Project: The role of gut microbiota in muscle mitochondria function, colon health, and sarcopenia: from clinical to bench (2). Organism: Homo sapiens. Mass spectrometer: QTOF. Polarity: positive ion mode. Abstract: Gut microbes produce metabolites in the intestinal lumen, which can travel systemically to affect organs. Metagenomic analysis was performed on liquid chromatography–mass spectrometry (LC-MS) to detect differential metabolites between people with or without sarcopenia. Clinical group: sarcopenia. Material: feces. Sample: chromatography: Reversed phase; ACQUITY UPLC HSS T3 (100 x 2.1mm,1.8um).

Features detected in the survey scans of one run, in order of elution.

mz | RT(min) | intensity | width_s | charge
144.065 | 1.16 | 3.4e2 | 4 | -
221.093 | 1.16 | 2.9e2 | 8 | -
300.144 | 1.17 | 1.2e3 | 5 | -
247.129 | 1.17 | 1.0e3 | 6 | -
246.134 | 1.17 | 9.8e2 | 6 | -
77.039 | 1.17 | 7.2e2 | 3 | -
263.113 | 1.17 | 4.4e2 | 3 | -
218.114 | 1.17 | 4.2e2 | 3 | -
311.160 | 1.17 | 4.0e2 | 8 | -
276.154 | 1.17 | 3.2e2 | 2 | -
234.169 | 1.18 | 1.2e3 | 4 | -
203.175 | 1.18 | 4.3e2 | 5 | -
198.159 | 1.19 | 6.6e2 | 5 | -
245.150 | 1.19 | 1.2e3 | 4 | -
103.123 | 1.19 | 1.1e3 | 5 | -
372.260 | 1.19 | 6.6e2 | 3 | -
287.160 | 1.19 | 6.6e2 | 6 | -
301.145 | 1.19 | 6.3e2 | 6 | -
229.122 | 1.19 | 5.3e2 | 2 | -
176.065 | 1.19 | 4.3e2 | 2 | -
305.055 | 1.20 | 7.7e2 | 4 | -
240.087 | 1.20 | 7.0e2 | 9 | -
181.132 | 1.20 | 5.8e2 | 11 | -
210.148 | 1.20 | 5.3e2 | 5 | -
233.044 | 1.20 | 5.1e2 | 4 | -
140.071 | 1.20 | 4.3e2 | 7 | -
246.042 | 1.20 | 3.5e2 | 2 | -
233.149 | 1.21 | 1.6e3 | 3 | -
213.123 | 1.21 | 1.4e3 | 7 | -
184.134 | 1.21 | 7.7e2 | 6 | -
191.102 | 1.21 | 2.9e2 | 3 | -
188.092 | 1.21 | 2.9e2 | 5 | -
292.102 | 1.22 | 5.7e2 | 3 | -
151.123 | 1.22 | 4.7e2 | 3 | -
143.019 | 1.22 | 3.9e2 | 4 | -
244.129 | 1.23 | 1.2e3 | 6 | -
216.159 | 1.23 | 1.1e3 | 4 | -
252.123 | 1.23 | 9.7e2 | 18 | -
232.130 | 1.23 | 7.7e2 | 3 | -
192.103 | 1.23 | 5.7e2 | 12 | -
229.126 | 1.23 | 4.3e2 | 2 | -
51.477 | 1.23 | 3.3e2 | 5 | -
283.057 | 1.24 | 6.2e2 | 2 | -
113.994 | 1.24 | 5.6e2 | 4 | -
221.027 | 1.24 | 5.3e2 | 4 | -
259.129 | 1.24 | 3.7e2 | 2 | -
163.122 | 1.24 | 3.4e2 | 9 | -
186.054 | 1.24 | 3.4e2 | 3 | -
166.073 | 1.24 | 1.2e3 | 4 | -
94.065 | 1.24 | 1.1e3 | 14 | -
239.021 | 1.24 | 1.1e3 | 5 | -
283.188 | 1.24 | 5.9e2 | 2 | -
87.044 | 1.24 | 5.3e2 | 6 | -
279.033 | 1.24 | 3.9e2 | 2 | -
219.049 | 1.24 | 3.0e2 | 3 | -
287.132 | 1.24 | 2.9e2 | 3 | -
257.977 | 1.24 | 2.6e2 | 4 | -
156.980 | 1.25 | 1.1e3 | 5 | -
235.991 | 1.25 | 1.1e3 | 5 | -
346.197 | 1.25 | 9.4e2 | 6 | -
133.032 | 1.25 | 8.0e2 | 3 | -
203.091 | 1.25 | 5.9e2 | 2 | -
286.138 | 1.25 | 5.4e2 | 6 | -
231.966 | 1.25 | 4.2e2 | 3 | -
183.113 | 1.25 | 3.9e2 | 8 | -
130.087 | 1.25 | 3.7e2 | 5 | -
167.023 | 1.25 | 3.7e2 | 2 | -
152.071 | 1.25 | 3.1e2 | 3 | -
274.107 | 1.26 | 8.7e2 | 6 | -
172.133 | 1.26 | 8.5e2 | 6 | -
225.126 | 1.26 | 8.3e2 | 11 | -
108.044 | 1.26 | 8.2e2 | 4 | -
282.134 | 1.26 | 5.7e2 | 9 | -
234.995 | 1.26 | 4.3e2 | 3 | -
225.074 | 1.26 | 3.8e2 | 2 | -
55.054 | 1.26 | 3.5e2 | 6 | -
264.143 | 1.26 | 2.6e2 | 3 | -
222.112 | 1.27 | 1.4e3 | 6 | -
217.155 | 1.27 | 9.2e2 | 5 | -
251.074 | 1.27 | 7.7e2 | 2 | -
170.092 | 1.27 | 6.2e2 | 4 | -
242.112 | 1.27 | 6.1e2 | 9 | -
107.073 | 1.27 | 5.5e2 | 17 | -
206.119 | 1.27 | 3.6e2 | 7 | -
234.112 | 1.27 | 3.5e2 | 5 | -
171.149 | 1.28 | 1.7e3 | 6 | -
313.176 | 1.28 | 6.8e2 | 7 | -
241.119 | 1.28 | 6.0e2 | 12 | -
243.134 | 1.28 | 4.6e2 | 11 | -
297.145 | 1.28 | 4.4e2 | 14 | -
126.056 | 1.28 | 3.4e2 | 4 | -
269.113 | 1.28 | 3.3e2 | 4 | -
179.117 | 1.28 | 3.2e2 | 7 | -
291.069 | 1.29 | 9.5e2 | 4 | -
184.108 | 1.29 | 7.9e2 | 6 | -
201.102 | 1.29 | 7.4e2 | 6 | -
307.043 | 1.29 | 6.8e2 | 3 | -
267.057 | 1.29 | 6.1e2 | 3 | -
204.008 | 1.29 | 5.9e2 | 3 | -
192.017 | 1.29 | 4.6e2 | 3 | -
